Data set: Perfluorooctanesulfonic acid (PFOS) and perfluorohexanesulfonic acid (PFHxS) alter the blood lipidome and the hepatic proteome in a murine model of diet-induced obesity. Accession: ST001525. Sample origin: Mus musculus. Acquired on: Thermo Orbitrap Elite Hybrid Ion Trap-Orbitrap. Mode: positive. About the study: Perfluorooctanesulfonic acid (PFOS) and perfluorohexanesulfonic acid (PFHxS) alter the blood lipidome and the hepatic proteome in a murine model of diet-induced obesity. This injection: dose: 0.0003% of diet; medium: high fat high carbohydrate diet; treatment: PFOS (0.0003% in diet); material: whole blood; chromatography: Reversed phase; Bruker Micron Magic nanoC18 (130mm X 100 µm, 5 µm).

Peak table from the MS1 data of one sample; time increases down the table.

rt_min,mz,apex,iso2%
43.39,354.603,8.7e2,-
43.39,355.365,8.5e2,-
43.44,409.115,2.6e3,-
43.44,355.478,1.7e3,-
43.44,354.713,1.3e3,-
43.47,354.593,1.5e3,-
43.47,355.545,9.2e2,-
43.49,538.144,1.2e3,-
43.54,369.122,8.0e3,-
43.54,873.200,6.9e3,53
43.54,353.267,4.2e3,-
43.54,654.123,3.7e3,-
43.54,1227.299,3.4e3,-
43.54,638.144,2.7e3,-
43.54,433.065,2.5e3,-
43.54,595.136,2.2e3,-
43.54,433.047,2.2e3,-
43.54,1096.257,2.1e3,44
43.54,383.101,2.1e3,-
43.54,567.269,1.7e3,-
43.54,1024.237,1.6e3,-
43.54,632.189,1.4e3,-
43.54,354.617,1.3e3,-
43.54,729.140,1.3e3,-
43.54,1148.324,1.2e3,-
43.54,713.109,1.2e3,-
43.54,1171.274,1.2e3,-
43.54,443.068,1.1e3,-
43.54,473.023,9.5e2,-
43.54,376.095,8.6e2,-
43.54,553.016,8.2e2,-
43.61,623.039,1.0e4,-
43.61,483.133,8.4e3,19
43.61,417.040,7.7e3,-
43.61,639.627,6.0e3,-
43.61,781.186,5.2e3,-
43.61,929.223,4.7e3,73
43.61,566.568,4.6e3,-
43.61,1077.261,3.5e3,84
43.61,603.155,3.4e3,-
